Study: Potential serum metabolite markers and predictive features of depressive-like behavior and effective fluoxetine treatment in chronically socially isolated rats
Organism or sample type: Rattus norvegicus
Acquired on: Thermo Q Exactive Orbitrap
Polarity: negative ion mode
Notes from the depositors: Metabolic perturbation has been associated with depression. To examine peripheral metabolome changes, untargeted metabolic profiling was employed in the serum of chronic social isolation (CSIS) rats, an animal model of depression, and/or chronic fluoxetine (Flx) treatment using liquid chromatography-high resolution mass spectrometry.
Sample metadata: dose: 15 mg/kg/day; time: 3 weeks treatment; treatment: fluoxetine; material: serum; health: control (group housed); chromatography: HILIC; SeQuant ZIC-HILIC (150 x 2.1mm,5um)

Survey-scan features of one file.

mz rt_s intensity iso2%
235.0314 717 2.0e5 -
303.0185 717 1.7e5 -
89.0474 717 7.2e4 -
125.0256 717 5.6e4 -
164.0728 717 3.9e4 -
161.0230 717 3.5e4 -
125.0369 721 3.3e5 -
214.0472 721 3.3e5 -
230.0395 721 2.8e5 -
167.0446 721 2.5e5 -
109.0420 721 2.3e5 -
176.0571 721 1.8e5 -
303.0810 721 1.3e5 -
280.1037 721 8.7e4 -
98.0256 721 6.8e4 -
110.0260 721 6.6e4 -
138.0208 721 6.1e4 -
86.0252 721 5.6e4 -
286.1025 721 5.0e4 -
82.0302 721 4.2e4 -
178.0517 721 4.1e4 -
89.0328 721 3.9e4 -
129.0569 724 3.4e5 -
387.1145 724 3.1e5 -
131.0725 724 1.6e5 -
66.0097 724 8.8e4 -
299.0972 727 1.9e5 -
261.0224 727 9.0e4 -
263.0382 727 8.4e4 -
123.0627 727 3.4e4 -
272.0862 730 3.6e5 -
267.0209 730 2.9e5 -
95.0258 730 9.4e4 -
189.0056 730 9.1e4 -
201.0886 730 7.6e4 -
216.0241 730 7.2e4 -
243.0598 730 6.2e4 -
140.0365 730 3.4e4 -
88.0046 730 2.6e4 -
127.0038 730 1.8e4 -
253.0566 730 1.7e4 -
108.0138 730 1.6e4 -
217.0470 730 1.4e4 -
208.0831 730 1.3e4 -
284.0986 734 4.8e5 -
104.0400 734 3.8e5 -
106.0407 734 3.5e5 -
149.0464 734 3.5e5 -
72.0091 734 2.6e5 -
61.9882 734 2.4e5 -
133.0155 734 2.3e5 -
176.0305 734 2.2e5 -
161.9949 734 2.0e5 -
147.0310 734 1.6e5 -
256.0916 734 1.5e5 -
133.0517 734 1.4e5 -
132.0445 734 1.4e5 -
77.0287 734 1.0e5 -
171.0784 734 1.0e5 -
104.0425 734 1.0e5 -
111.0214 734 9.5e4 -
262.0542 734 7.6e4 -
96.0100 734 7.6e4 -
322.0755 734 6.3e4 -
203.9605 734 6.3e4 -
163.9921 734 5.5e4 -
138.0319 734 3.8e4 -
217.0833 734 2.9e4 -
221.0306 734 2.6e4 -
160.0625 734 2.5e4 -
128.0730 734 2.4e4 -
102.0207 734 2.2e4 -
175.0257 734 1.8e4 -
157.0376 734 1.7e4 -
194.1039 734 1.0e4 -
189.0136 737 3.1e5 -
176.0208 737 9.3e4 -
275.0869 737 6.8e4 -
269.0757 737 6.3e4 -
250.0933 737 5.0e4 -
102.0288 737 4.0e4 -
284.0362 737 2.4e4 -
112.0167 737 1.8e4 -
191.0568 737 1.7e4 -
112.0417 737 1.5e4 -
247.0936 740 2.8e5 -
86.0001 740 2.0e5 -
200.0184 740 1.8e5 -
221.9999 740 1.2e5 -
89.0343 740 6.2e4 -
205.0287 740 6.1e4 -
115.0049 740 4.9e4 -
227.0105 740 4.1e4 -
289.9871 740 3.9e4 -
219.0990 740 3.8e4 -
136.0385 740 3.6e4 -
154.0133 740 1.8e4 -
127.0413 740 1.7e4 -
387.1144 743 1.1e5 -
83.0144 743 1.3e4 -
94.0055 743 1.2e4 -
132.8690 747 3.4e5 -
129.0570 747 3.0e5 -
134.8663 747 2.2e5 -
136.8643 747 9.1e4 -
229.0467 747 3.2e4 -
452.9232 747 2.0e4 -
428.9615 747 1.6e4 -
148.9810 747 1.4e4 -
126.9063 747 1.3e4 -
238.9321 747 1.1e4 -
270.0651 747 1.1e4 -
394.8899 747 9.6e3 -
80.9172 747 8.3e3 -
201.0387 750 2.8e5 -
162.0782 750 2.6e5 -
128.9609 750 1.4e5 -
129.9769 750 9.3e4 -
308.0986 750 6.5e4 -
247.0436 750 3.7e4 -
384.9352 750 3.3e4 -
230.0650 750 3.2e4 -
251.0773 750 3.0e4 -
375.1021 750 2.9e4 -
360.9740 750 2.1e4 -
238.9498 750 1.1e4 -
118.0060 750 9.9e3 -
142.9829 750 8.0e3 -
269.0877 754 2.8e5 -
227.1042 754 2.1e5 -
307.1146 754 1.9e5 -
281.1076 754 5.5e4 -
146.9842 754 4.6e4 -
300.1928 754 3.5e4 -
292.9867 754 3.1e4 -
295.0910 754 2.7e4 -
540.3305 754 2.1e4 -
204.0484 754 1.2e4 -
293.0367 757 9.2e4 -
89.0469 757 7.9e4 -
400.1117 757 7.6e4 -
129.0205 757 5.8e4 -
112.9836 757 3.2e4 -
127.0043 757 1.4e4 -
324.0935 757 1.2e4 -
225.0498 760 5.6e5 -
61.9882 760 3.2e5 -
235.9263 760 2.5e5 -
231.9318 760 2.4e5 -
141.0681 760 2.2e5 -
422.1268 760 5.6e4 -
429.1241 760 3.6e4 -
159.0784 760 2.9e4 -
232.9317 760 2.1e4 -
267.0721 760 2.0e4 -
89.0071 760 1.9e4 -
167.0467 760 1.9e4 -
98.9078 760 1.6e4 -
121.0057 760 1.3e4 -
130.9588 760 1.3e4 -
75.0089 763 5.6e5 -
89.0222 763 3.3e5 -
133.0153 763 2.5e5 -
157.0627 763 1.8e5 -
147.0310 763 1.6e5 -
310.0631 763 1.2e5 -
264.1198 763 7.9e4 -
175.0732 763 7.9e4 -
174.0787 763 6.3e4 -
400.1446 763 5.6e4 -
187.9425 763 2.8e4 -
148.9921 763 2.6e4 -
142.0520 763 2.4e4 -
150.0498 763 1.8e4 -
114.9354 763 1.1e4 -
175.0867 767 2.7e5 -
132.0807 767 2.3e5 -
210.0655 767 1.6e5 -
220.0942 767 1.3e5 -
221.0126 767 8.5e4 -
114.0572 767 8.0e4 -
232.0471 767 7.3e4 -
259.0657 767 6.9e4 -
286.1019 767 6.1e4 -
258.0498 767 3.4e4 -
361.0229 767 3.0e4 -
164.9984 767 2.6e4 -
354.1516 767 2.6e4 -
144.0313 767 2.5e4 -
293.0992 767 1.4e4 -
157.0516 767 1.3e4 -
123.0101 767 1.2e4 -
568.3626 767 1.1e4 -
165.0316 767 1.1e4 -
286.0600 770 1.9e5 -
246.1095 770 1.4e5 -
243.9680 770 7.0e4 -
72.9932 770 5.9e4 -
171.0420 770 5.2e4 -
284.1250 770 4.5e4 -
